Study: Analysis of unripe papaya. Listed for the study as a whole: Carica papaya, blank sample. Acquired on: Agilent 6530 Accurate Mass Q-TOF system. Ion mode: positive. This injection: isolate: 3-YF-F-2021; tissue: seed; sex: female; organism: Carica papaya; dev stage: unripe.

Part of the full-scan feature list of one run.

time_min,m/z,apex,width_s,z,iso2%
2.62,307.079,1.8e3,3,-,-
2.63,198.095,1.6e3,12,-,-
2.63,154.968,1.2e3,7,-,-
2.64,182.978,1.4e3,2,-,-
2.64,206.061,1.1e3,2,-,-
2.65,307.082,1.8e3,3,-,-
2.65,136.059,1.5e3,4,-,-
2.65,182.982,1.5e3,2,-,-
2.66,206.066,1.4e3,5,-,-
2.66,310.088,2.0e3,8,-,-
2.66,148.072,1.2e3,8,-,-
2.67,257.129,2.3e3,7,-,-
2.67,266.120,1.3e3,8,-,-
2.68,254.966,1.3e3,5,-,-
2.68,179.046,1.4e3,5,-,-
2.68,143.000,1.6e3,3,-,-
2.68,130.966,1.4e3,5,-,-
2.69,97.968,3.6e3,23,-,-
2.69,182.980,1.8e3,7,-,-
2.69,206.062,1.1e3,3,-,-
2.70,175.974,1.2e3,10,-,-
2.71,125.985,2.5e3,21,-,-
2.71,140.952,1.1e3,2,-,-
2.72,247.126,2.4e3,6,-,-
2.72,203.046,1.3e3,1,-,-
2.72,257.124,1.1e3,1,-,-
2.73,275.093,1.1e3,3,-,-
2.73,152.037,1.7e3,2,-,-
2.73,142.959,1.1e3,12,-,-
2.74,189.034,1.2e3,4,-,-
2.74,314.100,1.2e3,9,-,-
2.75,210.059,1.1e3,2,-,-
2.76,226.259,2.4e3,8,-,-
2.76,168.049,2.8e3,24,-,-
2.76,203.042,1.1e3,3,-,-
2.77,201.128,2.3e3,14,-,-
2.77,247.128,1.2e3,2,-,-
2.78,251.067,1.3e3,5,-,-
2.78,122.963,2.4e3,22,-,-
2.79,158.000,2.0e3,26,-,-
2.80,149.952,2.4e3,22,-,-
2.80,151.948,1.8e3,21,-,-
2.80,152.041,1.8e3,4,-,-
2.81,162.074,2.3e3,14,-,-
2.82,175.022,1.9e3,3,-,-
2.83,182.983,1.6e3,5,-,-
2.83,142.999,1.9e3,7,-,-
2.83,152.047,1.8e3,1,-,-
2.83,246.142,1.2e3,8,-,-
2.84,175.107,2.7e3,7,-,-
2.84,157.008,1.2e3,4,-,-
2.86,112.005,2.0e3,18,-,-
2.86,182.981,1.5e3,5,-,-
2.86,96.960,1.6e3,21,-,-
2.87,128.026,1.3e3,25,-,-
2.88,84.959,2.1e3,22,-,-
2.88,198.022,1.2e3,7,-,-
2.89,360.148,1.2e3,6,-,-
2.89,111.008,2.6e3,11,-,-
2.89,140.955,1.3e3,4,-,-
2.90,287.977,2.5e3,4,-,-
2.90,157.011,2.0e3,4,-,-
2.90,261.007,2.1e3,5,-,-
2.90,300.116,1.2e3,2,-,-
2.90,204.013,1.3e3,3,-,-
2.90,409.181,1.2e3,9,-,-
2.91,139.001,3.2e3,4,-,-
2.92,160.107,1.6e3,1,-,-
2.92,407.028,1.5e3,2,-,-
2.92,408.195,1.5e3,2,-,-
2.92,345.134,1.9e3,1,-,-
2.94,375.177,1.3e3,2,-,-
2.94,129.007,3.5e3,2,-,-
2.94,118.075,1.6e3,2,-,-
2.94,532.146,1.3e3,2,-,-
2.95,239.034,3.4e3,2,-,-
2.95,166.047,3.3e3,2,-,-
2.95,137.065,2.7e3,2,-,-
2.95,242.133,2.2e3,1,-,-
2.95,132.041,2.1e3,1,-,-
2.95,287.098,1.7e3,2,-,-
2.95,409.156,1.4e3,2,-,-
2.95,142.998,1.2e3,2,-,-
2.95,121.051,1.1e3,3,-,-
2.95,166.104,3.3e3,2,-,-
2.95,187.090,1.4e3,1,-,-
2.95,318.140,1.4e3,1,-,-
2.95,334.127,1.2e3,1,-,-
2.97,246.144,2.8e3,2,-,-
2.97,133.060,2.6e3,6,-,-
2.97,200.126,2.1e3,2,-,-
2.97,408.192,1.4e3,1,-,-
2.97,258.137,1.6e3,5,-,-
2.97,175.024,1.6e3,3,-,-
2.97,193.037,1.4e3,3,-,-
2.97,139.000,1.4e3,2,-,-
2.98,307.182,2.0e3,2,-,-
2.99,168.048,2.8e3,5,-,-
2.99,206.101,2.5e3,3,-,-
2.99,420.146,1.6e3,2,-,-
3.00,133.193,1.2e3,2,-,-
3.00,158.001,1.6e3,5,-,-
3.00,200.073,1.5e3,3,-,-
3.01,321.078,2.5e3,5,-,-
3.01,452.171,2.2e3,3,1,-
3.01,182.981,1.5e3,2,-,-
3.01,128.951,1.2e3,5,-,-
3.01,390.208,1.9e3,5,-,-
3.01,261.107,1.8e3,4,-,-
3.02,258.133,1.3e3,3,-,-
3.02,118.085,1.2e3,8,-,-
3.02,261.104,1.9e3,3,-,-
3.03,125.985,2.5e3,5,-,-
3.03,175.107,2.4e3,6,-,-
3.03,291.115,2.3e3,5,-,-
3.04,239.100,1.5e3,2,-,-
3.04,143.000,1.8e3,3,-,-
3.05,202.999,1.7e3,10,-,-
3.05,96.960,1.2e3,5,-,-
3.05,149.951,2.6e3,5,-,-
3.06,226.144,2.2e3,5,-,-
3.06,219.135,1.5e3,3,-,-
3.07,202.144,3.0e3,3,-,-
3.07,182.981,1.6e3,3,-,-
3.07,291.120,1.6e3,3,-,-
3.07,284.102,1.4e3,4,-,-
3.08,156.138,3.2e3,5,-,-
3.08,97.970,2.5e3,2,-,-
3.08,144.065,1.8e3,5,-,-
3.08,291.116,1.3e3,2,-,-
3.09,145.049,1.6e3,5,-,-
3.10,128.951,1.2e3,4,-,-
3.11,138.054,2.0e3,21,-,-
3.11,230.160,1.9e3,4,-,-
3.12,112.005,2.0e3,4,-,-
3.13,122.963,2.3e3,112,-,-
3.13,153.035,1.2e3,2,-,-
3.14,145.048,1.6e3,7,-,-
3.14,210.148,1.3e3,5,-,-
3.15,142.999,2.7e3,2,-,-
3.15,261.144,2.2e3,5,-,-
3.16,130.966,1.6e3,11,-,-
3.16,175.974,1.2e3,7,-,-
3.17,128.953,1.3e3,11,-,-
3.17,203.002,1.7e3,4,-,-
3.19,152.040,1.3e3,1,-,-
3.20,130.048,2.0e3,13,-,-
3.20,343.186,2.6e3,2,-,-
3.22,295.156,1.6e3,8,-,-
3.22,268.102,1.4e3,2,-,-
3.22,158.000,2.1e3,27,-,-
3.22,140.954,1.2e3,6,-,-
3.24,151.094,2.3e3,6,-,-
3.25,182.028,3.5e3,4,-,-
3.25,134.105,2.5e3,5,-,-
3.25,213.980,1.8e3,5,-,-
3.26,140.954,1.4e3,1,-,-
3.27,113.962,1.4e3,5,-,-
3.27,203.137,3.3e3,5,-,-
3.27,180.085,1.8e3,7,-,-
3.27,200.073,1.7e3,5,-,-
3.30,189.120,2.1e3,5,-,-
3.30,133.061,1.8e3,16,-,-
3.32,130.964,1.7e3,13,-,-
3.35,128.951,1.4e3,28,-,-
3.36,182.979,1.5e3,8,-,-
3.37,140.952,1.3e3,5,-,-
3.39,185.062,1.2e3,5,-,-
3.40,202.998,1.6e3,12,-,-
3.41,298.111,1.5e3,6,-,-
3.44,261.141,2.3e3,5,-,-
3.44,128.024,1.4e3,20,-,-
3.45,182.976,1.6e3,3,-,-
3.45,152.035,1.5e3,16,-,-
3.48,146.080,2.9e3,6,-,-
3.48,86.059,1.3e3,7,-,-
3.49,128.069,1.1e3,9,-,-
3.50,152.032,1.3e3,2,-,-
3.51,143.002,1.9e3,4,-,-
3.51,147.074,1.7e3,16,-,-
3.52,309.093,2.0e3,2,-,-
3.52,185.063,1.3e3,4,-,-
3.52,202.997,1.5e3,12,-,-
3.52,217.018,1.4e3,4,-,-
3.53,215.136,1.2e3,5,-,-
3.53,158.000,2.1e3,25,-,-
3.54,128.024,1.2e3,18,-,-
3.54,153.948,1.4e3,61,-,-
3.56,309.092,3.1e3,6,-,-
3.56,282.117,2.5e3,7,1,-
3.56,108.051,1.2e3,5,-,-
3.57,132.100,2.0e3,7,-,-
3.57,129.020,1.5e3,23,-,-
3.57,163.033,1.9e3,8,-,-
3.57,269.099,1.5e3,7,-,-
3.57,182.978,1.4e3,2,-,-
3.58,146.038,1.4e3,7,-,-
3.58,355.084,2.2e3,8,-,-
3.61,152.037,1.2e3,2,-,-
3.61,203.137,2.8e3,6,-,-
3.63,182.979,1.6e3,3,-,-
3.63,153.034,1.2e3,2,-,-
3.66,202.998,1.2e3,12,-,-
3.66,151.950,1.6e3,4,-,-
3.68,189.121,1.8e3,6,-,-
3.68,144.065,1.2e3,5,-,-
3.73,223.987,1.2e3,25,-,-
3.74,182.975,1.5e3,4,-,-
3.76,128.954,1.4e3,2,-,-
3.77,128.026,1.2e3,2,-,-
3.79,152.034,1.4e3,13,-,-
3.83,128.951,1.2e3,9,-,-
3.84,158.000,1.9e3,11,-,-
3.84,129.020,1.4e3,7,-,-
3.84,153.031,1.1e3,19,-,-
3.84,140.952,1.3e3,17,-,-
3.85,133.061,1.1e3,7,-,-
3.86,182.977,2.0e3,6,-,-
3.87,182.979,1.7e3,1,-,-
3.88,252.121,1.4e3,10,-,-
3.91,152.034,1.4e3,5,-,-
3.92,84.044,1.8e3,6,-,-
3.95,182.978,1.5e3,5,-,-
3.96,223.985,1.2e3,5,-,-
3.98,129.021,1.2e3,5,-,-
3.99,202.997,1.3e3,10,-,-
4.00,175.974,1.3e3,35,-,-
4.00,140.951,1.2e3,2,-,-
4.00,128.025,1.3e3,12,-,-
4.00,140.955,1.2e3,10,-,-
4.00,128.951,1.6e3,14,-,-
4.01,152.036,1.2e3,5,-,-
4.02,157.997,1.7e3,1,-,-
4.04,153.949,1.5e3,8,-,-
4.04,223.985,1.2e3,2,-,-
4.04,182.975,1.5e3,3,-,-
4.06,270.133,2.5e3,18,-,-
4.06,129.019,1.3e3,16,-,-
4.11,202.999,1.3e3,4,-,-
4.15,270.131,1.8e3,2,-,-
4.16,140.955,1.2e3,4,-,-
4.17,182.978,1.8e3,9,-,-
4.17,130.084,1.4e3,23,-,-
4.18,223.987,1.6e3,9,-,-
4.19,130.964,2.0e3,57,-,-
4.26,180.136,3.2e3,9,-,-
4.28,153.947,1.6e3,22,-,-
4.30,228.157,1.3e3,5,-,-
4.32,129.020,1.2e3,6,-,-
4.34,158.000,2.3e3,29,-,-
4.37,270.133,1.6e3,3,-,-
4.41,270.129,2.1e3,5,-,-
4.41,129.019,1.2e3,2,-,-
4.41,130.964,2.1e3,34,-,-
4.41,182.977,1.5e3,2,-,-
4.41,128.024,1.5e3,28,-,-
4.42,270.134,1.4e3,1,-,-
4.44,182.975,1.6e3,3,-,-
4.44,66.019,1.2e3,19,-,-
4.48,217.152,2.7e3,9,1,-
4.50,228.155,2.5e3,3,-,-
4.51,182.975,1.5e3,3,-,-
4.54,175.974,1.4e3,35,-,-
4.55,145.047,1.5e3,6,-,-
4.55,158.000,2.2e3,20,-,-
4.57,143.000,2.6e3,116,-,-
4.57,140.954,1.2e3,6,-,-
4.58,223.989,1.1e3,2,-,-
4.59,152.035,1.4e3,21,-,-
4.63,129.020,1.4e3,24,-,-
4.63,270.131,1.5e3,31,-,-
4.63,182.979,1.5e3,2,-,-
4.65,182.974,1.5e3,3,-,-
4.67,223.984,1.2e3,2,-,-
4.69,182.975,1.5e3,2,-,-
4.71,128.951,1.5e3,40,-,-
4.71,152.036,1.7e3,16,-,-
4.73,182.978,1.9e3,19,-,-
4.80,223.987,1.5e3,9,-,-
4.80,169.049,1.1e3,3,-,-
4.82,128.950,1.3e3,3,-,-
4.83,153.947,1.2e3,6,-,-
4.87,128.024,1.6e3,19,-,-
4.90,153.031,1.4e3,13,-,-
4.90,222.041,1.8e3,7,-,-
4.93,370.064,1.6e3,6,-,-
4.93,318.113,1.6e3,4,-,-
4.95,222.038,1.6e3,2,-,-
4.96,182.546,1.6e3,6,-,-
4.96,151.948,2.0e3,70,-,-
4.96,318.117,1.5e3,6,-,-
4.98,128.951,1.5e3,13,-,-
4.98,370.067,1.4e3,6,-,-
4.98,153.035,1.2e3,2,-,-
4.99,199.046,1.1e3,2,-,-
5.00,151.951,1.6e3,4,-,-
5.00,328.138,3.6e3,16,-,-
5.00,318.124,1.2e3,2,-,-
5.01,385.045,1.2e3,5,-,-
5.02,153.948,1.3e3,2,-,-
5.03,153.032,1.4e3,9,-,-
5.04,121.032,1.3e3,4,-,-
5.05,270.132,1.3e3,5,-,-
5.06,182.977,1.4e3,2,-,-
5.07,158.001,2.2e3,29,-,-
5.08,143.001,2.5e3,7,-,-
5.10,175.974,1.3e3,3,-,-
5.11,272.184,1.6e3,5,-,-
5.11,128.025,1.4e3,6,-,-
5.13,122.963,1.8e3,33,-,-
5.14,369.062,1.1e3,2,-,-
5.16,133.065,1.2e3,10,-,-
5.19,175.974,1.6e3,11,-,-
5.19,153.948,1.6e3,9,-,-
5.19,128.022,1.2e3,3,-,-
5.23,272.183,1.9e3,11,-,-
5.24,229.160,1.4e3,10,-,-
5.25,223.986,1.2e3,11,-,-
5.26,328.135,2.6e3,20,-,-
5.26,128.023,1.3e3,2,-,-
5.29,153.948,1.3e3,8,-,-
5.30,182.977,1.8e3,10,-,-
5.32,223.986,1.4e3,8,-,-
5.33,182.980,2.0e3,3,-,-
5.34,182.975,1.7e3,2,-,-
5.37,142.999,3.2e3,216,-,-
5.39,182.979,1.6e3,2,-,-
5.39,129.020,1.5e3,14,-,-
5.40,152.035,1.6e3,31,-,-
5.42,133.064,1.2e3,24,-,-
5.43,153.031,1.2e3,24,-,-
5.46,131.047,2.5e3,11,-,-
5.46,168.084,1.6e3,5,-,-
5.47,250.116,1.3e3,8,-,-
5.49,149.056,1.8e3,12,-,-
5.50,129.021,1.5e3,9,-,-
5.50,128.950,1.4e3,26,-,-
5.52,223.985,1.2e3,2,-,-
5.52,169.050,1.2e3,4,-,-
5.53,168.087,2.2e3,9,-,-
5.56,182.975,1.4e3,2,-,-
5.56,168.083,1.4e3,2,-,-
5.57,128.953,1.4e3,2,-,-
5.60,182.979,1.7e3,2,-,-
5.63,130.965,2.1e3,146,-,-
5.63,129.021,1.3e3,25,-,-
5.63,175.974,1.3e3,1,-,-
5.66,186.957,1.2e3,10,-,-
5.68,128.951,1.6e3,13,-,-
5.74,175.975,1.3e3,10,-,-
5.75,152.035,1.6e3,25,-,-
5.76,182.976,1.6e3,2,-,-
5.76,223.986,1.5e3,15,-,-
5.79,128.024,2.0e3,4,-,-
5.81,182.978,1.5e3,2,-,-
5.83,182.976,1.8e3,4,-,-
5.85,153.947,1.7e3,42,-,-
5.87,223.986,1.5e3,20,-,-
5.87,128.951,1.4e3,6,-,-
5.93,175.974,1.3e3,23,-,-
5.95,182.977,1.7e3,5,-,-
5.95,152.035,1.6e3,18,-,-
6.03,128.951,1.4e3,32,-,-
6.03,232.978,1.1e3,16,-,-
6.04,169.050,1.2e3,13,-,-
6.05,129.020,1.3e3,2,-,-
6.17,140.952,1.4e3,3,-,-
6.19,182.978,1.8e3,7,-,-
6.21,232.978,1.3e3,12,-,-
6.21,185.064,1.2e3,24,-,-
6.21,153.947,1.6e3,27,-,-
6.28,232.976,1.2e3,4,-,-
6.29,140.955,1.3e3,11,-,-
6.30,129.020,1.4e3,7,-,-
6.31,111.009,2.8e3,320,-,-
6.33,96.963,1.3e3,3,-,-
6.36,158.000,2.2e3,62,-,-
6.38,232.977,1.5e3,14,-,-
6.39,182.976,1.7e3,3,-,-
6.42,175.975,1.3e3,8,-,-
6.42,128.023,1.6e3,22,-,-
6.42,129.020,1.3e3,15,-,-
6.44,140.953,1.2e3,14,-,-
6.47,175.976,1.1e3,2,-,-
6.49,152.035,1.5e3,19,-,-
6.49,185.062,1.2e3,2,-,-
6.52,152.035,1.4e3,8,-,-
6.54,186.956,1.2e3,4,-,-
6.55,128.951,1.4e3,13,-,-
6.57,182.977,1.9e3,8,-,-
6.59,153.946,1.1e3,2,-,-
6.60,204.084,1.5e3,9,-,-
6.61,140.958,1.2e3,4,-,-
6.64,151.948,2.4e3,191,-,-
6.64,129.022,1.3e3,7,-,-
6.70,122.963,1.9e3,91,-,-
6.70,182.977,1.9e3,7,-,-
6.71,152.036,1.5e3,6,-,-
6.71,175.974,1.2e3,20,-,-
6.71,153.947,1.7e3,33,-,-
